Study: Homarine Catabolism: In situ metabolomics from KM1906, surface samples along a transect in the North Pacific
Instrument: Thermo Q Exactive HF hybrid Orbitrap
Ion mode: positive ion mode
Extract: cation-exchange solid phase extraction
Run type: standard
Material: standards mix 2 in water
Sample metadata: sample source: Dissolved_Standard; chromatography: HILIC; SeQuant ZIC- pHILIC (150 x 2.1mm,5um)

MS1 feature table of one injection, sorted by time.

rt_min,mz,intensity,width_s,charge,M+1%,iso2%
9.33,112.087,2.5e4,25,-,-,-
9.33,353.936,2.4e4,5,-,-,-
9.35,111.067,4.9e4,26,-,-,-
9.35,212.033,3.9e4,18,-,-,-
9.35,229.072,3.6e4,34,-,-,-
9.35,170.092,3.6e4,8,-,-,-
9.35,364.039,3.3e4,9,-,-,-
9.35,60.058,3.1e4,39,-,-,-
9.36,137.984,3.7e4,20,-,-,-
9.36,77.039,3.2e4,37,-,-,-
9.36,190.050,3.0e4,30,-,-,-
9.41,98.080,9.8e4,4,-,-,-
9.41,80.948,9.6e4,13,-,-,-
9.41,131.162,5.6e4,30,-,-,-
9.44,241.068,9.2e4,4,-,-,-
9.44,400.888,8.4e4,15,-,-,-
9.44,473.113,8.2e4,6,-,-,-
9.44,91.030,7.6e4,20,-,-,-
9.44,217.089,7.3e4,50,-,-,-
9.44,136.022,6.3e4,20,-,-,-
9.44,92.071,5.5e4,8,-,-,-
9.44,235.081,5.5e4,22,-,-,-
9.44,101.060,5.3e4,9,-,-,-
9.47,97.017,5.5e4,12,-,-,-
9.50,313.143,1.3e5,9,-,-,-
9.50,250.051,9.1e4,10,-,-,-
9.50,189.123,8.6e4,9,-,-,-
9.50,60.045,8.0e4,18,-,-,-
9.51,98.084,1.2e5,17,-,-,-
9.51,298.064,9.0e4,10,-,-,-
9.53,278.903,1.2e5,32,-,-,-
9.54,294.952,8.9e4,26,-,-,-
9.54,124.020,7.1e4,10,-,-,-
9.56,207.069,1.4e5,15,-,-,-
9.56,88.113,7.2e4,23,-,-,-
9.59,227.237,1.2e5,21,-,-,-
9.59,101.108,1.1e5,21,-,-,-
9.60,451.115,1.6e5,17,-,-,-
9.60,383.399,7.1e4,31,-,-,-
9.62,201.135,1.5e5,13,-,-,-
9.62,134.109,1.2e5,18,-,-,-
9.62,81.045,1.1e5,25,-,-,-
9.62,260.053,8.3e4,9,-,-,-
9.62,172.116,8.0e4,22,-,-,-
9.63,400.887,8.4e4,5,-,-,-
9.63,215.088,7.7e4,8,-,-,-
9.65,531.141,9.5e4,14,-,-,-
9.65,134.064,8.4e4,29,-,-,-
9.65,123.056,7.6e4,25,-,-,-
9.66,501.076,1.3e5,25,-,-,-
9.68,455.168,4.1e4,5,-,-,-
9.69,557.071,1.2e5,16,-,-,-
9.69,104.107,9.9e4,9,-,-,-
9.69,160.097,7.0e4,17,-,-,-
9.71,354.051,9.4e4,22,-,-,-
9.72,225.207,7.9e4,27,-,-,-
9.72,131.162,6.2e4,13,-,-,-
9.72,659.250,5.3e4,12,-,-,-
9.74,223.096,4.9e4,14,-,-,-
9.75,407.166,1.5e5,16,-,-,-
9.75,535.089,1.4e5,19,-,-,-
9.75,91.030,7.0e4,10,-,-,-
9.75,177.055,5.4e4,11,-,-,-
9.75,114.055,5.0e4,12,-,-,-
9.75,235.081,3.7e4,6,-,-,-
9.77,658.247,1.4e5,13,-,-,-
9.77,112.062,1.4e5,13,-,-,-
9.77,624.166,1.1e5,11,-,-,-
9.77,221.978,7.9e4,6,-,-,-
9.77,166.098,6.1e4,35,-,-,-
9.77,334.150,5.3e4,16,-,-,-
9.77,101.060,4.4e4,19,-,-,-
9.77,93.041,4.2e4,54,-,-,-
9.77,105.044,4.0e4,13,-,-,-
9.78,132.074,1.3e5,16,-,-,-
9.78,463.133,1.2e5,15,-,-,-
9.78,830.128,8.5e4,23,-,-,-
9.78,163.075,6.5e4,8,-,-,-
9.78,135.130,6.1e4,9,-,-,-
9.78,110.072,5.3e4,18,-,-,-
9.78,486.230,4.6e4,9,-,-,-
9.78,315.158,3.7e4,7,-,-,-
9.80,306.118,1.2e5,18,-,-,-
9.80,96.045,9.0e4,16,-,-,-
9.80,113.060,7.6e4,19,-,-,-
9.80,205.090,6.7e4,15,-,-,-
9.80,257.153,6.4e4,21,-,-,-
9.80,333.039,5.6e4,14,-,-,-
9.80,156.991,4.9e4,14,-,-,-
9.80,417.050,4.4e4,9,-,-,-
9.80,580.202,4.0e4,11,-,-,-
9.81,70.066,1.6e5,19,-,-,-
9.81,528.240,1.3e5,14,-,-,-
9.81,173.059,1.1e5,17,-,-,-
9.81,95.061,1.1e5,32,-,-,-
9.81,97.040,6.8e4,26,-,-,-
9.81,244.118,5.4e4,20,-,-,-
9.81,159.030,4.5e4,8,-,-,-
9.81,137.984,4.0e4,8,-,-,-
9.83,126.055,8.8e4,17,-,-,-
9.83,284.197,6.9e4,27,-,-,-
9.83,240.142,4.7e4,9,-,-,-
9.83,124.041,4.2e4,18,-,-,-
9.84,134.641,8.4e4,9,-,-,-
9.84,634.120,6.4e4,16,-,-,-
9.84,73.029,6.2e4,14,-,-,-
9.84,797.155,5.6e4,10,-,-,-
9.84,261.030,5.4e4,22,-,-,-
9.84,263.234,5.1e4,20,-,-,-
9.84,77.039,3.8e4,32,-,-,-
9.86,234.134,6.4e4,19,-,-,-
9.86,219.041,5.4e4,24,-,-,-
9.86,227.232,5.2e4,25,-,-,-
9.86,536.091,4.9e4,7,-,-,-
9.86,230.140,4.2e4,18,-,-,-
9.87,393.100,8.4e4,21,-,-,-
9.87,612.138,7.9e4,12,-,-,-
9.87,94.066,7.6e4,18,-,-,-
9.87,579.053,5.7e4,9,-,-,-
9.87,213.094,3.9e4,20,-,-,-
9.89,439.102,5.4e4,8,-,-,-
9.89,603.187,4.9e4,11,-,-,-
9.89,220.133,4.8e4,82,-,-,-
9.89,98.061,4.4e4,15,-,-,-
9.89,348.071,4.2e4,6,-,-,-
9.90,388.145,9.5e4,16,-,-,-
9.90,141.113,7.8e4,56,-,-,-
9.90,297.049,6.7e4,10,-,-,-
9.90,282.154,6.7e4,8,-,-,-
9.90,256.111,6.6e4,16,-,-,-
9.90,116.071,5.9e4,20,-,-,-
9.90,127.039,5.2e4,9,-,-,-
9.90,195.093,5.0e4,12,-,-,-
9.90,667.254,4.9e4,10,-,-,-
9.90,355.022,4.7e4,4,-,-,-
9.90,161.096,4.6e4,138,-,-,-
9.90,131.118,4.5e4,135,-,-,-
9.90,196.088,4.4e4,14,-,-,-
9.92,311.058,8.9e4,13,-,-,-
9.92,96.081,6.1e4,9,-,-,-
9.92,355.067,6.0e4,13,-,-,-
9.92,475.109,5.7e4,21,-,-,-
9.92,497.184,5.5e4,7,-,-,-
9.92,62.019,4.7e4,15,-,-,-
9.92,84.081,4.5e4,9,-,-,-
9.92,410.133,4.0e4,14,-,-,-
9.93,316.161,1.6e5,8,-,-,-
9.93,531.190,1.3e5,13,-,-,-
9.93,221.102,6.9e4,15,-,-,-
9.95,189.076,1.7e5,14,-,-,-
9.95,432.115,1.2e5,16,-,-,-
9.95,324.165,8.0e4,12,-,-,-
9.95,97.029,6.5e4,15,-,-,-
9.95,145.050,6.1e4,15,-,-,-
9.95,265.177,4.8e4,47,-,-,-
9.95,274.274,4.1e4,36,-,-,-
9.95,118.123,4.0e4,10,-,-,-
9.97,117.055,1.5e5,17,-,-,-
9.97,211.058,9.7e4,15,-,-,-
9.97,207.106,4.8e4,13,-,-,-
9.97,157.134,3.6e4,16,-,-,-
9.97,117.102,3.0e4,17,-,-,-
9.98,313.143,8.3e4,37,-,-,-
9.98,122.081,7.2e4,15,-,-,-
9.98,103.039,5.6e4,18,-,-,-
9.98,96.056,5.0e4,5,-,-,-
9.98,207.018,4.1e4,31,-,-,-
9.98,63.064,3.4e4,16,-,-,-
9.99,454.097,8.7e4,15,-,-,-
9.99,221.978,5.4e4,16,-,-,-
9.99,234.185,3.5e4,14,-,-,-
9.99,156.138,3.2e4,13,-,-,-
9.99,142.123,3.1e4,15,-,-,-
10.01,105.055,1.6e5,14,-,-,-
10.01,259.058,9.5e4,12,-,-,-
10.01,87.092,5.4e4,161,-,-,-
10.01,101.071,3.9e4,17,-,-,-
10.01,293.054,3.9e4,13,-,-,-
10.01,226.053,3.7e4,31,-,-,-
10.01,171.138,3.4e4,25,-,-,-
10.01,226.107,3.0e4,40,-,-,-
10.03,131.163,4.6e4,9,-,-,-
10.03,265.065,4.5e4,10,-,-,-
10.03,280.097,3.0e4,9,-,-,-
10.03,124.043,2.3e4,28,-,-,-
10.03,174.131,2.1e4,15,-,-,-
10.04,399.108,3.3e4,5,-,-,-
10.04,199.054,3.2e4,12,-,-,-
10.04,85.051,2.0e4,16,-,-,-
10.06,125.107,3.5e4,12,-,-,-
10.06,230.248,2.6e4,12,-,-,-
10.06,287.048,2.6e4,8,-,-,-
10.07,88.051,6.0e4,13,-,-,-
10.07,383.053,5.2e4,13,-,-,-
10.07,69.045,2.8e4,21,-,-,-
10.07,362.984,2.8e4,9,-,-,-
10.07,469.114,2.4e4,21,-,-,-
10.09,105.074,1.5e5,52,-,-,-
10.09,165.088,5.9e4,14,-,-,-
10.09,85.077,4.1e4,6,-,-,-
